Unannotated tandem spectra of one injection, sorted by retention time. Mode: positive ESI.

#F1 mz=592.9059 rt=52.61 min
> 50 %: [357.119; 360.758; 402.492; 426.838; 427.268; 510.920]
15–50 %: [238.989; 356.062; 356.687; 375.861; 385.098; 400.009; 431.391; 440.922; 441.978; 442.895; 444.869; 468.754; 469.098; 484.108; 497.266; 528.749]

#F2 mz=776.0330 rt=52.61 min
> 50 %: [468.916; 510.955]
15–50 %: [356.661; 384.681; 385.046; 400.942; 426.958; 483.782; 514.755; 515.076; 525.906; 542.823; 552.940; 564.952; 578.934; 591.910; 605.980; 716.019]
4–15 %: [102.114; 399.763; 442.309; 563.967]

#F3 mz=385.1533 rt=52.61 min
> 50 %: [225.014; 227.092; 241.049]
15–50 %: [73.064; 91.021; 149.059; 167.006; 221.045; 223.068; 226.042; 239.099; 297.039; 298.949; 301.108]
4–15 %: [74.095; 75.063; 98.996; 150.982; 222.009; 229.036; 240.077; 359.082]

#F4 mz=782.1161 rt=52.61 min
> 50 %: [183.901]
15–50 %: [88.063; 554.023]
4–15 %: [86.097; 184.996; 526.872; 590.106]
≤ 4 %: [468.805; 469.965; 584.881]

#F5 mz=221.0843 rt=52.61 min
> 50 %: [148.935]
15–50 %: [72.984; 91.034]
4–15 %: [56.996; 74.964; 93.073; 177.068; 209.005]
≤ 4 %: [74.030; 139.011]

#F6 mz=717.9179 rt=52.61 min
> 50 %: [184.215; 496.859; 524.958]
15–50 %: [358.259; 386.741; 403.762; 426.981; 427.421; 428.837; 432.889; 442.986; 444.834; 485.911; 499.750; 522.514; 531.908; 552.929; 565.982; 566.950; 581.832; 609.026; 658.982]

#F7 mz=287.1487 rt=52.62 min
> 50 %: [99.069]
15–50 %: [56.999; 69.023; 111.088; 125.020; 133.032; 269.043]
4–15 %: [55.035; 62.975; 81.043; 83.016; 95.103; 107.070; 130.990; 135.053; 149.040; 163.043; 203.089; 213.272; 227.132; 229.241; 241.079]

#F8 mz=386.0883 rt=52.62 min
> 50 %: [225.017; 226.072; 357.788]
15–50 %: [72.994; 74.056; 167.043; 221.038; 222.097; 226.935; 238.992; 239.909; 240.226; 299.986]
4–15 %: [92.008; 102.113; 148.999; 150.020; 168.041; 228.065; 296.113; 298.908; 356.758]

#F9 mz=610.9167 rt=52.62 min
> 50 %: [354.921; 356.058]
15–50 %: [73.010; 286.075; 299.125; 299.959; 355.275; 514.907]
4–15 %: [148.948; 221.011; 221.990; 239.068; 240.103; 281.983; 284.921; 356.747; 384.700; 392.680; 401.922; 418.972; 441.697; 511.099]

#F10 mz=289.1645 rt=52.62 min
> 50 %: [99.083]
15–50 %: [121.022; 271.197]
4–15 %: [54.923; 83.078; 88.060; 93.117; 94.981; 97.094; 100.929; 107.132; 109.035; 111.094; 123.003; 146.872; 150.959; 161.186; 171.198; 207.130; 229.060; 230.981; 246.039]

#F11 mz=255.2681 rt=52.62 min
> 50 %: [56.926; 69.020; 141.975]
15–50 %: [54.955; 70.936; 81.102; 83.037; 85.064; 95.116; 97.040; 109.052; 111.148; 114.139; 121.128; 131.052; 135.122; 173.141; 180.917; 195.111; 198.974; 211.096; 213.017]

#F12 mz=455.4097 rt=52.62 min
> 50 %: [102.104; 230.939; 385.828]
15–50 %: [56.985; 71.077; 85.007; 88.068; 111.055; 120.998; 149.143; 166.966; 213.092; 280.864; 325.879; 356.120; 357.192; 357.956; 369.650; 371.794; 413.652; 437.161; 437.655]

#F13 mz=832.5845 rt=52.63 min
> 50 %: [183.996; 649.539]
15–50 %: [86.035; 355.086]
4–15 %: [91.039; 146.947; 177.069; 221.128; 225.011; 239.069; 285.057; 294.025; 298.702; 299.061; 341.202; 359.123; 372.902; 412.027; 415.265; 627.755; 773.333; 773.990]

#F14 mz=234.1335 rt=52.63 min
> 50 %: [111.034; 155.063; 173.047; 217.124]
15–50 %: [83.020; 199.083]
4–15 %: [57.002; 68.951; 71.079; 88.956; 101.078; 116.968; 122.011; 128.879; 147.059; 177.956; 205.921; 216.187]
≤ 4 %: [94.978; 116.074; 188.223; 198.092]

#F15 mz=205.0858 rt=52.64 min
> 50 %: [56.972; 87.089; 119.065; 121.894; 123.895; 148.865; 150.042; 178.112; 191.125]
15–50 %: [70.888; 82.978; 106.053; 115.157; 125.025; 132.886; 135.006; 136.069; 146.066; 148.076; 151.019; 159.915; 187.917]

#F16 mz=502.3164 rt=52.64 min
> 50 %: [88.076]
15–50 %: [102.011; 502.318]
4–15 %: [75.027; 359.104; 361.224]
≤ 4 %: [119.058; 456.353]

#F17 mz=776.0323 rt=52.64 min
> 50 %: [470.811; 512.907; 516.789; 545.011; 717.887]
15–50 %: [88.039; 386.724; 400.812; 401.889; 427.742; 428.739; 469.773; 510.725; 511.908; 513.340; 528.171; 528.878; 543.814; 554.904; 580.897; 593.877; 607.929]

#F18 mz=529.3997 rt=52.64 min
> 50 %: [102.106]
15–50 %: [103.143; 104.117; 183.974]
4–15 %: [511.428]

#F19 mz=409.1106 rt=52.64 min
> 50 %: [229.045; 271.118]
15–50 %: [270.753; 381.219]
4–15 %: [97.100; 101.076; 101.973; 123.129; 158.873; 196.880; 231.001; 279.013; 286.063; 305.238; 333.119; 349.051; 352.957; 362.896; 367.285; 370.724; 382.838; 391.315]

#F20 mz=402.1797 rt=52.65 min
> 50 %: [71.088; 148.969; 224.117; 225.109; 226.094; 227.025; 228.017; 241.070; 241.988; 298.070]
15–50 %: [56.982; 168.051; 221.974; 223.077; 239.240; 240.079; 296.143; 301.271; 301.749; 318.089; 363.076; 387.188]

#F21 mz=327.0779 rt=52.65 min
> 50 %: [221.157; 238.862; 239.207]
15–50 %: [99.009; 225.065]
4–15 %: [56.975; 73.008; 91.054; 174.944; 227.103; 230.189]
≤ 4 %: [88.067; 153.025; 164.016; 311.116]

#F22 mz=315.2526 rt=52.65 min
> 50 %: [91.105; 121.101; 139.138; 203.055; 226.106]
15–50 %: [54.905; 56.938; 71.044; 81.024; 92.043; 93.013; 97.090; 149.050; 150.028; 185.114; 225.062; 226.973]
4–15 %: [83.014; 95.023; 151.031; 159.071; 297.161]

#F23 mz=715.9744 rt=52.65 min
> 50 %: [384.698; 426.740; 468.922; 510.940; 578.892]
15–50 %: [356.956; 399.702; 427.144; 441.714; 483.787; 514.755; 521.924; 542.948; 605.839]
4–15 %: [400.753; 423.882; 425.752; 493.999; 535.983; 536.903; 563.810; 591.944]

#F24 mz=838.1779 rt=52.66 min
> 50 %: [552.865]
15–50 %: [184.077; 354.846; 468.837; 510.733; 585.083]
4–15 %: [200.150; 383.765; 400.857; 426.935; 440.082; 450.994; 467.909; 511.210; 525.745; 526.077; 538.399; 575.139; 634.958; 655.655; 685.280; 779.788]

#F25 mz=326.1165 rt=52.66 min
> 50 %: [241.991]
15–50 %: [58.993]
4–15 %: [56.945; 71.017; 87.948; 88.894; 117.088; 120.876; 175.185; 183.069; 283.947]
≤ 4 %: [102.124; 223.986; 235.034; 308.215]

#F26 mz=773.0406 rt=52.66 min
> 50 %: [184.040; 221.064; 224.974; 507.887]
15–50 %: [148.884; 166.936; 222.042; 226.043; 226.753; 239.000; 240.124; 281.907; 299.030; 300.236; 369.131; 421.833; 423.444; 465.851; 508.203; 511.675; 539.834; 575.923]

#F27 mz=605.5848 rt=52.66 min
> 50 %: [299.271; 346.332; 570.521]
15–50 %: [71.078; 81.095; 94.980; 265.182]
4–15 %: [66.945; 68.932; 83.074; 97.065; 109.060; 111.022; 123.052; 135.003; 267.248; 272.218; 454.857; 456.546; 486.996; 487.397; 542.021]

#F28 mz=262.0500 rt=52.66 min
> 50 %: [99.008; 158.896; 159.892; 178.080; 189.997]
15–50 %: [57.019; 113.128; 188.151; 216.054; 217.915; 219.901; 244.227]
4–15 %: [82.927; 109.036; 120.914; 122.110; 128.149; 163.103; 173.888; 182.042; 215.250; 233.951]

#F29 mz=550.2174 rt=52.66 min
> 50 %: [384.803; 426.847]
15–50 %: [356.787; 468.883]
4–15 %: [221.086; 222.015; 223.019; 228.146; 239.014; 240.099; 241.216; 298.176; 372.149; 510.919]
≤ 4 %: [149.030; 226.100; 297.106; 355.906; 398.784]

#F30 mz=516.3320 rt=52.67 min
> 50 %: [102.132]
15–50 %: [88.063]
4–15 %: [118.999; 327.315; 355.243]
≤ 4 %: [259.013; 326.940]

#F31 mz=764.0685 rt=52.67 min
> 50 %: [102.080]
15–50 %: [88.067]
4–15 %: [103.068; 186.066; 241.249; 361.257; 384.715; 414.780; 423.131; 458.881; 481.103; 491.677; 512.577; 521.012; 556.363; 575.330; 575.921; 585.783; 586.867; 619.104; 654.794]
≤ 4 %: [433.407]

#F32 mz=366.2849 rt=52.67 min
> 50 %: [57.030; 88.103]
15–50 %: [58.969; 101.076; 115.084; 331.385]
4–15 %: [68.943; 85.990; 95.037; 99.073; 107.083; 122.967; 157.071; 175.124; 213.093; 242.059; 275.105; 282.286; 317.319; 322.206; 338.179; 349.225]

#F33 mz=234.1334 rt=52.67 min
> 50 %: [57.020; 179.103]
4–15 %: [80.969; 95.089; 101.048; 109.071; 118.146; 119.072; 123.010; 147.111; 175.037; 217.186]
≤ 4 %: [68.966; 107.069; 133.026; 159.133; 163.074; 177.030; 191.177; 193.035]

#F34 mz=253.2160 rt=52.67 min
> 50 %: [98.935; 140.976; 179.157; 197.104]
15–50 %: [54.992; 56.998; 58.952; 69.042; 81.065; 83.034; 93.002; 96.986; 109.137; 123.026; 151.034; 225.220; 235.078]
4–15 %: [66.947; 85.041; 169.107; 209.116; 236.091]

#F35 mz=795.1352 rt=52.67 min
> 50 %: [102.129]
4–15 %: [184.028; 425.713; 467.895; 509.807; 524.897; 552.052; 584.137]
≤ 4 %: [483.843]

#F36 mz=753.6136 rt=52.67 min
> 50 %: [184.038]
15–50 %: [185.011]
4–15 %: [186.041]
≤ 4 %: [570.687]

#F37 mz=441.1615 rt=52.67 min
> 50 %: [99.055]
15–50 %: [352.102; 356.757]
4–15 %: [88.092; 102.046; 370.711; 371.162; 399.095]
≤ 4 %: [181.041; 398.735]

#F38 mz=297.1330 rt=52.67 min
> 50 %: [227.036]
15–50 %: [54.941; 57.056; 72.946; 225.059; 226.084; 282.988]
4–15 %: [69.020; 71.029; 75.035; 79.035; 83.006; 92.954; 97.121; 109.047; 111.147; 121.093; 123.022; 199.161; 227.949; 229.020; 281.007]

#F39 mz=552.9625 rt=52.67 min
> 50 %: [384.770; 426.800]
15–50 %: [356.831; 468.853; 510.937]

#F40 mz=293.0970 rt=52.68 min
> 50 %: [100.945; 122.994]
15–50 %: [58.904; 148.990]
4–15 %: [57.020; 69.022; 71.026; 80.934; 94.982; 111.057; 121.055; 147.154; 152.938; 175.103; 177.050; 181.059; 191.137; 197.036; 236.921; 275.046]
≤ 4 %: [85.065; 162.955]

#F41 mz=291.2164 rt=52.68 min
> 50 %: [121.017]
15–50 %: [56.935; 58.919; 105.009; 197.102]
4–15 %: [95.004; 97.087; 100.985; 109.071; 123.072; 135.161; 147.081; 149.135; 151.183; 162.986; 184.981; 206.937; 213.016; 217.049; 221.203; 255.177; 272.908]

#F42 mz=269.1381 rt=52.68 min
> 50 %: [99.017; 99.989]
15–50 %: [54.946; 56.931; 69.028; 71.053; 83.054; 158.064]
4–15 %: [55.925; 81.096; 102.033; 103.016; 109.072; 114.033; 168.000; 186.164; 196.061; 209.184; 225.170; 228.092; 242.001; 252.083]

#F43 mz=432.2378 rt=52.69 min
> 50 %: [134.967]
15–50 %: [80.904; 88.097; 89.051; 91.058; 97.104; 102.142; 149.992; 282.164; 345.817; 362.178]
4–15 %: [69.029; 98.897; 118.845; 168.076; 205.198; 354.888; 360.912; 361.805; 364.939; 397.138; 414.159]

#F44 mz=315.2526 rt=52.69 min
> 50 %: [55.002; 56.980; 71.103; 91.922; 102.075; 121.117; 139.016; 140.172; 204.213; 216.060]
15–50 %: [69.012; 69.986; 81.067; 90.861; 109.140; 111.085; 122.036; 150.080; 159.985; 202.938; 224.988; 298.370]

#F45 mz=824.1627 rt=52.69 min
> 50 %: [88.111; 510.931; 552.971]
15–50 %: [525.960; 557.773; 584.833]
4–15 %: [134.134; 184.211; 270.930; 390.997; 441.699; 447.807; 465.953; 469.047; 470.291; 490.286; 577.409; 585.675; 638.162; 652.904; 707.397; 763.886]

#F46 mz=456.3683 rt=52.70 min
> 50 %: [73.978; 85.033; 88.030; 215.106; 231.022; 232.131]
15–50 %: [60.018; 89.101; 100.112; 123.158; 155.041; 243.033; 277.157; 283.082; 291.168; 311.092; 372.762; 385.175; 401.055; 403.473; 421.470; 438.272]

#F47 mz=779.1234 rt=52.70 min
> 50 %: [102.083; 513.974]
15–50 %: [386.784; 387.872; 403.033; 429.868; 439.874; 485.868; 486.690; 516.798; 517.906; 524.955; 544.977; 549.855; 554.202; 555.022; 581.480; 581.976; 593.615; 608.850; 610.093; 718.767]

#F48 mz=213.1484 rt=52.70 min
> 50 %: [69.049; 213.151]
15–50 %: [54.906; 56.952; 98.989; 111.050; 126.007; 139.052; 141.101; 157.014]
4–15 %: [66.957; 71.007; 82.973; 95.087; 97.006; 106.997; 109.102; 149.129; 153.040; 171.102; 185.072; 195.020]

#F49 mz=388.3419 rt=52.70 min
> 50 %: [129.060]
15–50 %: [71.007; 101.134; 111.051; 147.011; 355.097]
4–15 %: [57.008; 73.034; 74.037; 88.113; 91.118; 102.104; 168.946; 222.076; 225.195; 225.994; 226.923; 228.065; 240.884; 242.223; 284.960; 302.201]

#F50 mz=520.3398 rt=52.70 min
> 50 %: [104.064; 184.092]
15–50 %: [88.058; 298.922; 502.384]
4–15 %: [69.003; 102.904; 133.023; 149.055; 160.023; 184.980; 221.020; 264.083; 300.010; 315.862; 334.078; 346.021; 348.182; 359.970; 386.315; 415.908; 503.285]

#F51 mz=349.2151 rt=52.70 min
> 50 %: [102.109]
15–50 %: [88.111; 147.048; 228.993]
4–15 %: [56.948; 148.884]
≤ 4 %: [99.038; 213.063; 271.070; 288.979; 331.242]

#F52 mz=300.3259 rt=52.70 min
> 50 %: [56.980]
15–50 %: [70.982; 74.019; 83.083; 88.058; 97.090; 111.099; 114.103; 123.042; 228.146]
4–15 %: [42.929; 68.951; 86.097; 100.053; 142.998; 155.843; 178.956; 208.888; 211.094; 240.193; 254.061; 283.077]

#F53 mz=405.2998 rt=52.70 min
> 50 %: [148.837; 226.131; 298.220]
15–50 %: [56.967; 71.055; 91.060; 102.137; 183.122; 222.011; 223.020; 223.852; 224.937; 226.865; 228.141; 241.156; 242.149; 296.220; 297.156; 299.856; 301.073; 302.010; 344.999]

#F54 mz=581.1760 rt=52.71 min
> 50 %: [197.100; 353.757; 381.982; 411.099; 412.024; 412.397; 423.681; 423.990; 466.005]
15–50 %: [102.044; 123.122; 198.063; 368.439; 381.247; 385.017; 396.761; 438.788; 465.703; 507.884; 526.366; 550.226]
4–15 %: [354.255]

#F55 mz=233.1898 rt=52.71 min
> 50 %: [56.975; 177.041]
15–50 %: [58.935; 68.920; 93.094; 95.085; 104.873; 119.102; 121.116; 131.161; 135.043; 149.011; 159.041; 163.139; 178.041; 187.057; 191.048; 205.019; 215.259]
4–15 %: [70.987; 78.912; 170.988]

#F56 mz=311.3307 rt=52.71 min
> 50 %: [221.049; 239.125]
15–50 %: [73.030; 91.007; 225.018]
4–15 %: [56.997; 68.995; 227.032]
≤ 4 %: [71.036]

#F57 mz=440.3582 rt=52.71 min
> 50 %: [88.115; 88.998; 102.027; 133.056]
15–50 %: [56.959; 59.069; 74.083; 84.094; 85.100; 87.022; 115.081; 117.008; 120.981; 195.908; 283.149; 285.306; 327.920; 340.300; 370.840; 380.126; 398.067; 398.706]

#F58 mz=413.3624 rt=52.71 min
> 50 %: [102.128]
15–50 %: [85.044; 88.066; 110.984; 128.984; 357.726]
4–15 %: [71.016; 101.001; 114.955; 147.106; 148.914; 242.962; 267.212; 355.726; 356.864; 385.433; 385.867]
≤ 4 %: [135.143; 151.073; 188.921; 218.979; 395.267]

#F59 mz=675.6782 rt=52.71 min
> 50 %: [369.391; 425.849; 467.880; 510.033; 551.915]
15–50 %: [184.155; 355.773; 383.978; 399.836; 440.904; 482.923; 524.854]
4–15 %: [147.077; 149.139; 161.122; 354.907; 371.910; 382.763; 399.023; 509.068; 552.371; 583.813]

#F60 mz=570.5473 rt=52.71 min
> 50 %: [71.047; 81.069; 95.028; 225.273; 272.299]
15–50 %: [67.013; 69.021; 85.032; 97.112; 102.113; 109.147; 111.084; 121.094; 123.093; 124.951; 133.036; 134.965; 151.055]
4–15 %: [72.066; 79.022; 92.978; 224.918]

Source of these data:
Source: Homo sapiens
Acquired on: Orbitrap Eclipse
Preparation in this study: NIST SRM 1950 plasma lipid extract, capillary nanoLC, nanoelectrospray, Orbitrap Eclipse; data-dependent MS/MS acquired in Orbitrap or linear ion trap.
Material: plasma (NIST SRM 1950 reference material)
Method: MS/MS in quadrupole linear ion trap
Data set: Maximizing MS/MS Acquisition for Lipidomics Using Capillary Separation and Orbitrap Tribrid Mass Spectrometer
